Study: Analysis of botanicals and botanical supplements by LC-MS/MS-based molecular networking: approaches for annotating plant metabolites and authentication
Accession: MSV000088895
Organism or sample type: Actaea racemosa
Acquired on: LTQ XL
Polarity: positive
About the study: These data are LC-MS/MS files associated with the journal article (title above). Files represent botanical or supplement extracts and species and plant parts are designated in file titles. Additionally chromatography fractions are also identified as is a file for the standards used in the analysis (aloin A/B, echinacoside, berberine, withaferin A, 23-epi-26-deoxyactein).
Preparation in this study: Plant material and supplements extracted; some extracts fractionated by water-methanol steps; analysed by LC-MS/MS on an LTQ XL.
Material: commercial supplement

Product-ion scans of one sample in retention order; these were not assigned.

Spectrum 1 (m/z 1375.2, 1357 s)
strong (>30%): 1344.1 1153.6 1029.4 1346.5 1351.9 943.5 1363.0 1296.9 1361.6 1345.8 1360.1 1354.4 1159.2 1340.1
medium (5-30%): 1004.2 1253.2 752.8 1311.5 601.6 684.7 1195.0 1255.8 703.6 1016.8 716.7 1353.2 1342.7 758.4 1317.1 704.4 975.8 700.7 1272.4 1169.9
weak (<5%): 823.5 746.7

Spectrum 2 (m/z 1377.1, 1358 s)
strong (>30%): 699.4
medium (5-30%): 639.4 700.5
weak (<5%): 640.5 1287.2 1348.0 660.8 1327.8 1361.3 1266.2 1164.6 1298.1 1352.7

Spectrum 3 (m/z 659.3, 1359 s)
strong (>30%): 449.3 599.5 467.3
medium (5-30%): 598.9 431.4 581.4 659.5 630.5 641.5
weak (<5%): 509.5 601.6 526.6 527.3 640.5 347.3 355.1 337.4 629.4 413.4 631.6 377.3 542.3 508.5 395.5 271.3 543.3 379.2 541.3 273.2 570.4 365.4 361.4

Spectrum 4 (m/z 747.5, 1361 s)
strong (>30%): 686.5
medium (5-30%): 687.5 626.6 728.5 685.5 627.5
weak (<5%): 628.5 668.5 625.5 729.5 614.4 702.5

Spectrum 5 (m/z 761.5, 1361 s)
strong (>30%): 700.5 701.5 715.5
medium (5-30%): 743.6 703.6 683.5 742.9 699.5 702.5 655.5
weak (<5%): 697.4 583.4 627.4 628.4 730.8 569.5 717.6 523.5 670.6 637.4 626.4 731.6 682.4 729.5 708.0 728.5 625.3

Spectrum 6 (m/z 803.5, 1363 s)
strong (>30%): 743.4 685.5 745.5 625.5
medium (5-30%): 744.6 686.6 785.7 626.5 794.2 623.6 803.6
weak (<5%): 794.8 772.0 641.1 774.7 773.8 643.2 784.5 624.5 771.0 757.4 585.6 671.4 741.5 627.4 772.7 729.0 787.8 782.3 783.3 683.4 567.5 499.5 746.5 769.0 527.5

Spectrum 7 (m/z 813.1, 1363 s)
strong (>30%): 745.6 753.5
medium (5-30%): 752.5 744.4 794.5 806.0 680.8 701.4 694.4 702.7
weak (<5%): 804.4 795.5 668.7 624.0 715.3 685.5 684.6 764.9 735.6 747.6 529.7 783.2 781.9 488.8 686.6 796.8 676.9 663.2 409.4 767.2 766.3 651.8 777.5 639.6 757.2 812.7

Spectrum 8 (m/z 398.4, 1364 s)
strong (>30%): 398.3 379.4
medium (5-30%): 380.4
weak (<5%): 366.4 145.0 383.3 381.5 312.4 323.4 324.4 365.4 285.3 187.2 315.3 362.3 352.5 367.3 297.5 311.2 291.1 338.3 295.4 329.2 330.1 342.4 283.3

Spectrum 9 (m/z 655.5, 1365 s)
strong (>30%): 583.3 637.4 553.4
medium (5-30%): 584.5 638.5 569.5 609.4 523.4 554.4 596.5 628.5 655.5 581.5 505.5 610.5 567.5 571.5 539.5 483.4 627.5 565.4 570.4 524.5 511.3 611.5
weak (<5%): 597.4 598.4 469.3 566.7 568.5 425.5 493.4 619.6 551.5 484.5 564.5

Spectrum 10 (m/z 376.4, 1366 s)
strong (>30%): 302.2 293.2
medium (5-30%): 209.2 358.2 292.2 275.2
weak (<5%): 219.1 210.1 303.3 218.1 126.0 294.3

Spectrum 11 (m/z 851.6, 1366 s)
strong (>30%): 790.6 671.5 791.6
medium (5-30%): 792.6 629.6 689.6 832.7 761.6 833.6 670.7 672.6 827.6 773.3 783.6 834.5 688.5 762.9 774.6 678.0 245.1
weak (<5%): 630.7 732.8 789.3 805.7 831.0 772.0 628.5 807.5 843.4 593.7 558.9 699.7 739.4 731.2 701.6 851.6

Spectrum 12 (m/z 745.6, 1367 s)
strong (>30%): 685.5
medium (5-30%): 625.5 684.6 686.5 727.5
weak (<5%): 626.6 627.5 667.5 613.5 728.5 687.5 701.6

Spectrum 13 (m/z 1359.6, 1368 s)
strong (>30%): 681.5 682.6
medium (5-30%): 621.6 700.5 699.4 622.5
weak (<5%): 1307.1 698.4 1283.5 1341.5 1334.9 797.4 1325.3 1138.4 591.8 683.5 697.6 1322.3 1199.0 701.6 1348.5 862.7

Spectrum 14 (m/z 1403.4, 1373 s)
strong (>30%): 744.6 743.5
medium (5-30%): 1382.1 684.4 683.7 682.6 681.5 1372.1 1393.2
weak (<5%): 1053.3 1049.9 1368.9 622.5 626.9 787.5 1018.0 1343.9 726.9 1307.6 1371.1 1266.6 1384.9 1384.2 948.4 1304.8 695.5 590.3 665.4 722.7 1095.5 1236.8 711.5

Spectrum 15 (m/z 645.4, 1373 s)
strong (>30%): 585.6 435.4 531.4 417.4
medium (5-30%): 495.3 627.6 626.7 617.5 453.4 513.1 555.3 573.5 477.5 399.5 567.5 513.7 613.5 615.4 587.5 601.6 614.4 389.1 309.5 571.9
weak (<5%): 586.6 365.3 636.2 461.1 361.0 379.5 245.4 572.6 581.9 293.1 557.6 556.2

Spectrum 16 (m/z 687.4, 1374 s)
strong (>30%): 627.5 626.5
medium (5-30%): 435.5 628.6 495.4 668.4 417.5
weak (<5%): 477.5 669.5 629.6 625.7 609.6 399.3 554.8 687.7 677.7 655.6 453.5 670.4 229.4 525.3 319.4 469.7 614.5 537.3

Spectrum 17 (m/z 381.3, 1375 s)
strong (>30%): 363.2 253.1 321.2 239.1
medium (5-30%): 294.2 345.3 293.3 267.2 323.3 349.3 211.1 311.2 187.1 271.1 185.1 285.2 335.3 199.2 201.2 225.1 325.3 307.4 145.0 255.3 351.3 299.3 213.1 241.2 173.1 257.1 281.2 249.2 197.0 319.4 297.4 295.3

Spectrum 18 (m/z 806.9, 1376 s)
strong (>30%): 749.4 761.5 747.5 746.5
medium (5-30%): 701.5 685.6 788.7 760.3 777.1 789.5 719.4 626.4
weak (<5%): 644.4 743.5 645.5 689.5 688.4 744.7 700.4 767.3 806.5 603.6 718.4 627.5 738.8 730.5 720.5 775.7 738.1 647.5 729.5 739.5 763.6 660.6 740.8 630.5

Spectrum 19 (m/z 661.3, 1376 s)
strong (>30%): 451.5 571.4 433.5 643.6 397.4 642.7 469.4 601.6 625.2 510.6 603.6
medium (5-30%): 602.7 411.5 363.4 415.2 528.4 644.7 600.3 487.5 585.5 379.4 547.5 544.6 628.5 629.4 543.7 493.3 468.3 432.8 361.4 615.6 630.3 245.3 593.5 191.1 511.3

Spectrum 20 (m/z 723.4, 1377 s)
strong (>30%): 701.5 704.6
medium (5-30%): 663.5 662.8 613.5 702.4 700.3 655.3 705.6 665.3 692.7 683.6 635.4 664.6
weak (<5%): 621.6 670.5 691.5 661.6 699.4 367.9 641.5 676.5 713.6 703.5 489.9 419.4 579.6 632.9 572.4 407.6 465.5 550.4 658.9 505.4 714.2 587.3

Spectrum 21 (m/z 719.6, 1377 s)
strong (>30%): 701.6
medium (5-30%): 659.5 702.5 641.5
weak (<5%): 660.6 642.7 661.5

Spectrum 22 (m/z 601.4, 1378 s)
strong (>30%): 451.4 469.4 583.5
medium (5-30%): 433.5 569.5 541.5 565.6 571.3 339.4 381.0 415.5 547.4 525.4 432.9 501.5 367.5 471.7 450.3 227.2 487.3 357.8
weak (<5%): 349.4 253.2 513.5 321.3 494.0 465.0 540.3 440.1 499.4 531.6 375.3 507.2 445.4 365.9 345.3

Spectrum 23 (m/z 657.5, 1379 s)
strong (>30%): 626.5 613.4 627.6 639.3 657.5
medium (5-30%): 614.5 597.5 599.4 596.5 569.5 525.5 642.6 566.8 567.8 625.4 628.5 583.4 541.5 640.5 568.7 507.5
weak (<5%): 585.5 598.6 526.4 495.5 611.3 524.8 622.0 612.5 539.3 508.6 570.5 573.6 581.3 642.0 494.9

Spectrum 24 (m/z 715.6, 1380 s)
strong (>30%): 627.4 655.5 567.4
medium (5-30%): 637.5 697.5 656.5 715.4
weak (<5%): 611.6 683.4 685.6 593.5 671.4 684.4 619.5 679.4 698.6 641.3 625.3 653.5 553.5 626.4 657.5 568.5 628.6 693.3

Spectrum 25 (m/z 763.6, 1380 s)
strong (>30%): 744.4 702.6 745.5
medium (5-30%): 684.6 703.5 701.8 685.7
weak (<5%): 717.5 683.5

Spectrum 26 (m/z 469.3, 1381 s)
strong (>30%): 451.5
medium (5-30%): 433.5 311.3 450.3 339.4 397.4 293.1 321.2 437.3 273.3 313.3 409.5 381.4 415.4 367.3 195.0 379.2 329.3 337.3 309.2
weak (<5%): 295.3 432.7 349.3 423.3 351.3 255.2 454.4 400.6 363.3 271.2 237.2 395.4 439.5 446.7 333.3 253.1

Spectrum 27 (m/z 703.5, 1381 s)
strong (>30%): 642.6 643.4
medium (5-30%): 685.4 641.8
weak (<5%): 625.5 433.4 451.4 493.4 645.5 510.4 415.4 644.4 511.5

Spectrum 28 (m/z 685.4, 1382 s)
strong (>30%): 624.5 625.5
medium (5-30%): 623.6
weak (<5%): 667.5 627.5 492.4 626.6 607.5 685.5

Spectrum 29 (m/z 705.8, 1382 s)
strong (>30%): 645.5 687.5
medium (5-30%): 688.5 644.6 627.5 435.4 647.5 495.6 643.4
weak (<5%): 646.5 452.4 453.4 573.4 434.2 494.8 477.4 626.6 683.4 433.4 585.4 673.5 659.3 513.4 695.9 323.4 493.4 417.6 628.5 397.4 381.4 591.4 568.8 569.5 567.6 255.2 451.6

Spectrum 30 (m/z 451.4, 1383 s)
strong (>30%): 433.3 321.3
medium (5-30%): 415.4 393.4 295.2 293.2 363.3 253.2 319.3 337.3 349.2 255.2 377.4 239.1 391.3 381.5 375.4 311.2 419.4 339.2 361.3
weak (<5%): 265.2 345.4 351.4 307.2 185.1 257.1 199.3 369.2 223.1 291.3 365.4 305.3 379.4 277.2 225.3

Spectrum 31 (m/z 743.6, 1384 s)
strong (>30%): 683.5 682.6
medium (5-30%): 684.5 681.8
weak (<5%): 725.5 623.5 743.6 665.5 685.5 525.6 627.5 509.5 625.5

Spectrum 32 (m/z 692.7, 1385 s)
strong (>30%): 683.4 684.5
medium (5-30%): 641.4 685.6
weak (<5%): 642.5 624.5 623.6 639.6 625.4 638.7

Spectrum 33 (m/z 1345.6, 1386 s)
strong (>30%): 683.5 684.4 623.5
medium (5-30%): 624.5

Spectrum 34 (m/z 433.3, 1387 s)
strong (>30%): 415.4
medium (5-30%): 321.3 359.4 375.3 397.5 295.2 293.3 319.5 337.3 351.2 387.4 345.3 347.5 311.3 357.4 405.4 335.3 307.2 389.3 253.2 291.2 267.1 401.4 323.2 239.2 223.0
weak (<5%): 305.3 225.1 255.3 333.2 317.2 373.5 157.0 237.2 227.2 251.2

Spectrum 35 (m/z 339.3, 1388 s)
strong (>30%): 321.3
medium (5-30%): 251.2 225.2 199.1 185.2 187.1
weak (<5%): 201.2 211.2 307.3 213.2 239.2 265.2 237.2 306.3 255.3 197.1 279.2 182.9 281.2 147.1 253.2 269.4 169.1 283.4 159.3 295.4 173.1 293.1 297.4 309.2 215.1 227.1 119.0 267.1 133.1 145.0

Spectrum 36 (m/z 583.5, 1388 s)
strong (>30%): 433.3 451.4 523.4 405.3 565.4
medium (5-30%): 311.2 583.6 415.4 471.3 255.2 547.4 469.5 509.2 493.4 337.4 525.5 397.4
weak (<5%): 495.3 387.3 363.5 339.4 345.2 293.2 535.4 241.1 297.4 437.3 375.4 393.3 253.1 507.4 423.4 208.0 211.0 275.2 359.2

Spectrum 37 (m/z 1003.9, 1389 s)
strong (>30%): 683.6 985.8 979.5 983.1 684.6 980.2 943.7 973.4
medium (5-30%): 714.6 735.6 935.2 953.7 957.3 811.9 800.0 663.4 987.4 944.6 790.5 891.7 662.7 623.6 989.0 601.4 981.4 542.3 842.1 673.3 710.8 685.4 949.0 624.7 640.2 761.4 664.6 581.6

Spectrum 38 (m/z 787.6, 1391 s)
strong (>30%): 727.6 667.5 727.0 728.5
medium (5-30%): 668.5
weak (<5%): 669.4 769.6 613.6 683.3 743.6 725.5 685.6

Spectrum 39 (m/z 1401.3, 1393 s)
strong (>30%): 740.5 739.5 1374.5 1364.3 1377.6 724.4 1181.2
medium (5-30%): 1389.5 723.7 699.4 683.5 682.8 684.3 623.8 621.4 700.4 679.7 1341.5 524.7 1363.0 1368.6 762.9 1195.8 639.7 1316.8 1128.8 655.0 779.2 1342.1 533.2 1277.0 681.9
weak (<5%): 1125.2 1218.5 1382.7 953.6

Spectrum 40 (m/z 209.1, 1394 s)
strong (>30%): 193.0
medium (5-30%): 153.0 135.0 151.1 209.1 124.9 149.1 194.1 137.0 167.1 106.9 111.0
weak (<5%): 181.0 165.0 175.0 97.0 121.0 109.0 93.0 82.9 147.0 123.0 163.1 191.2 105.0 139.1 133.0 68.9
